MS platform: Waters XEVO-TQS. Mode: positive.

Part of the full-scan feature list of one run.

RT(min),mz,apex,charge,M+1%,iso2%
18.69,142.174,4.0e6,-,-,-
18.69,201.062,3.9e6,-,-,-
18.69,294.834,3.4e6,-,-,-
18.69,338.360,3.4e6,-,-,-
18.69,151.840,3.2e6,-,-,-
18.74,338.104,4.4e6,-,-,-
18.74,114.011,4.2e6,-,-,-
18.74,125.340,4.2e6,-,-,-
18.74,334.135,4.1e6,-,-,-
18.74,149.023,4.0e6,-,-,-
18.79,113.947,4.5e6,-,-,-
18.79,313.845,4.3e6,-,-,-
18.79,166.882,4.1e6,-,-,-
18.79,295.026,3.6e6,-,-,-
18.84,195.109,4.0e6,-,-,-
18.84,126.748,3.9e6,-,-,-
18.84,194.853,3.8e6,-,-,-
18.84,193.061,3.6e6,-,-,-
18.84,149.151,3.6e6,-,-,-
18.84,148.063,3.3e6,-,-,-
18.90,228.138,4.6e6,-,-,-
18.90,279.920,4.1e6,-,-,-
18.90,167.906,4.0e6,-,-,-
18.90,207.143,3.7e6,-,-,-
18.90,224.169,3.6e6,-,-,-
18.90,117.851,3.6e6,-,-,-
18.90,190.757,3.4e6,-,-,-
18.90,183.076,3.2e6,-,-,-
18.95,206.823,4.6e6,-,-,-
18.95,239.019,4.6e6,-,-,-
18.95,127.068,4.6e6,-,-,-
18.95,109.850,4.5e6,-,-,-
18.95,226.857,4.4e6,-,-,-
18.95,110.234,4.3e6,-,-,-
18.95,152.800,4.2e6,-,-,-
18.95,170.914,4.1e6,-,-,-
18.95,368.124,4.0e6,-,-,-
18.95,206.951,3.9e6,-,-,-
18.95,190.693,3.6e6,-,-,-
19.00,363.707,4.4e6,-,-,-
19.00,167.138,4.3e6,-,-,-
19.00,360.827,4.0e6,-,-,-
19.00,202.278,4.0e6,-,-,-
19.00,110.106,3.6e6,-,-,-
19.00,151.776,3.3e6,-,-,-
19.05,212.007,4.6e6,-,-,-
19.05,141.918,4.4e6,-,-,-
19.05,151.072,4.0e6,-,-,-
19.05,109.914,3.9e6,-,-,-
19.05,109.978,3.9e6,-,-,-
19.05,127.196,3.7e6,-,-,-
19.05,223.849,3.6e6,-,-,-
19.11,182.820,4.3e6,-,-,-
19.11,276.080,4.3e6,-,-,-
19.11,126.236,4.1e6,-,-,-
19.11,282.993,3.9e6,-,-,-
19.11,353.914,3.8e6,-,-,-
19.11,178.979,3.6e6,-,-,-
19.11,269.103,3.6e6,-,-,-
19.11,113.691,3.3e6,-,-,-
19.16,185.188,4.6e6,-,-,-
19.16,360.635,3.9e6,-,-,-
19.16,313.269,3.7e6,-,-,-
19.21,227.177,4.3e6,-,-,-
19.21,276.016,4.3e6,-,-,-
19.21,337.272,3.9e6,-,-,-
19.27,126.172,4.6e6,-,-,-
19.27,345.529,4.2e6,-,-,-
19.27,165.153,4.1e6,-,-,-
19.27,98.265,4.0e6,-,-,-
19.27,118.107,3.8e6,-,-,-
19.27,166.754,3.7e6,-,-,-
19.27,162.849,3.6e6,-,-,-
19.32,152.864,4.6e6,-,-,-
19.32,295.154,4.6e6,-,-,-
19.32,148.767,4.6e6,-,-,-
19.32,126.940,4.5e6,-,-,-
19.32,227.818,4.4e6,-,-,-
19.32,154.016,4.4e6,-,-,-
19.32,312.500,4.3e6,-,-,-
19.32,360.955,4.3e6,-,-,-
19.32,183.140,4.0e6,-,-,-
19.32,138.142,4.0e6,-,-,-
19.32,190.757,3.7e6,-,-,-
19.37,59.668,4.5e6,-,-,-
19.37,223.913,4.0e6,-,-,-
19.37,238.827,3.9e6,-,-,-
19.37,180.131,3.4e6,-,-,-
19.42,206.887,4.7e6,-,-,-
19.42,279.984,4.5e6,-,-,-
19.42,211.815,4.1e6,-,-,-
19.42,167.074,4.0e6,-,-,-
19.42,280.176,3.9e6,-,-,-
19.42,146.527,3.8e6,-,-,-
19.42,238.891,3.7e6,-,-,-
19.48,276.080,4.6e6,-,-,-
19.48,295.026,4.5e6,-,-,-
19.48,207.015,4.4e6,-,-,-
19.53,164.833,4.6e6,-,-,-
19.53,210.151,4.6e6,-,-,-
